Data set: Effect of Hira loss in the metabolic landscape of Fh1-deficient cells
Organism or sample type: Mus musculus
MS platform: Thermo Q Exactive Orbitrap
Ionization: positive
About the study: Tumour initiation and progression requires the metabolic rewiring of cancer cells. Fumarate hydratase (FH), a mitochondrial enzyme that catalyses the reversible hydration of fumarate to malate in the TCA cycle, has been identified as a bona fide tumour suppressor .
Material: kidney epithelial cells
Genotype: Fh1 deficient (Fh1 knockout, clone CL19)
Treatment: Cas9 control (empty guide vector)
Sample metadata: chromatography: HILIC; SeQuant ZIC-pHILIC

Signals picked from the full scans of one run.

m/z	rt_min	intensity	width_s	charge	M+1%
414.190	6.45	2.9e5	26	-	-
289.139	6.45	2.5e5	52	-	-
74.097	6.47	1.2e6	41	-	-
486.280	6.47	4.1e5	25	1	29
406.222	6.47	1.9e5	23	-	-
190.107	6.48	9.6e5	173	-	-
203.103	6.48	7.7e5	33	-	-
332.005	6.48	4.4e5	159	-	-
286.201	6.48	3.9e5	144	-	-
285.180	6.48	2.8e5	28	-	-
141.066	6.48	2.5e5	20	-	-
388.253	6.48	2.2e5	29	-	-
414.259	6.50	5.8e5	30	-	-
232.117	6.50	3.7e5	144	-	-
271.165	6.50	2.7e5	33	-	-
242.158	6.50	2.2e5	33	-	-
360.047	6.50	2.1e5	27	-	-
184.097	6.50	1.9e5	30	-	-
127.087	6.52	2.8e5	46	-	-
302.159	6.52	2.2e5	14	-	-
229.154	6.52	2.2e5	25	-	-
224.092	6.52	1.9e5	19	-	-
102.074	6.54	7.1e5	33	-	-
428.275	6.54	4.4e5	65	1	34
228.195	6.54	2.7e5	41	-	-
316.162	6.54	2.7e5	29	-	-
129.066	6.56	5.0e5	98	-	-
189.123	6.56	3.7e5	27	-	-
212.059	6.56	2.0e5	15	-	-
207.065	6.56	2.0e5	9	-	-
231.124	6.58	5.9e5	187	-	-
212.069	6.58	1.9e5	19	-	-
345.168	6.60	2.2e5	21	-	-
205.037	6.60	1.9e5	21	-	-
123.055	6.62	2.0e6	30	-	-
299.161	6.62	2.1e5	41	-	-
270.181	6.62	1.9e5	29	-	-
324.178	6.62	1.9e5	26	-	-
332.999	6.64	4.4e5	160	-	-
177.054	6.64	3.2e5	75	-	-
250.988	6.64	3.2e5	27	-	-
401.194	6.64	2.2e5	14	-	-
273.167	6.64	2.1e5	10	-	-
149.071	6.64	2.0e5	12	-	-
170.117	6.64	1.9e5	25	-	-
425.177	6.66	6.0e5	21	-	-
381.179	6.66	3.0e5	34	-	-
405.172	6.66	2.1e5	26	-	-
117.066	6.66	2.0e5	13	-	-
122.081	6.70	2.0e6	20	1	8
323.174	6.70	1.1e6	23	-	-
212.117	6.70	3.3e5	30	-	-
346.031	6.72	4.4e5	92	-	-
305.251	6.72	4.1e5	135	-	-
190.097	6.72	3.3e5	63	-	-
212.072	6.72	2.5e5	12	-	-
212.061	6.72	2.1e5	13	-	-
270.148	6.74	5.9e5	26	-	-
174.033	6.74	2.8e5	17	-	-
243.149	6.74	2.6e5	45	-	-
137.115	6.74	2.1e5	5	-	-
171.096	6.76	5.2e5	76	-	-
446.167	6.76	4.7e5	22	-	-
331.201	6.76	3.7e5	71	-	-
447.159	6.76	2.3e5	12	-	-
146.165	6.78	7.6e5	43	-	-
656.251	6.78	5.5e5	20	-	-
339.158	6.78	3.5e5	13	-	-
258.153	6.78	3.3e5	32	-	-
758.220	6.78	2.5e5	47	-	-
204.087	6.78	2.4e5	9	-	-
564.290	6.78	2.4e5	17	-	-
461.138	6.78	2.2e5	12	1	37
212.122	6.78	2.0e5	17	-	-
88.076	6.80	1.3e6	8	-	-
538.162	6.80	3.1e5	45	-	-
221.138	6.80	2.6e5	13	-	-
210.079	6.80	2.0e5	13	-	-
212.175	6.80	2.0e5	13	-	-
174.992	6.81	2.4e5	20	-	-
216.094	6.81	2.0e5	35	-	-
128.070	6.83	1.8e6	21	-	-
394.171	6.83	4.4e5	17	-	-
98.984	6.83	4.0e5	23	-	-
240.142	6.83	2.9e5	48	-	-
213.094	6.85	1.9e6	38	-	-
275.103	6.85	4.2e5	22	-	-
165.102	6.85	2.6e5	56	-	-
180.086	6.87	7.3e5	17	-	-
339.621	6.87	6.8e5	9	-	-
212.111	6.87	6.5e5	24	-	-
158.081	6.87	5.3e5	62	-	-
353.206	6.87	4.9e5	173	-	-
212.075	6.87	4.2e5	22	-	-
506.205	6.87	2.6e5	52	-	-
243.133	6.87	2.4e5	12	-	-
407.205	6.87	2.2e5	26	-	-
187.096	6.87	2.1e5	13	-	-
393.168	6.89	2.2e6	21	-	-
118.086	6.89	1.2e6	45	-	-
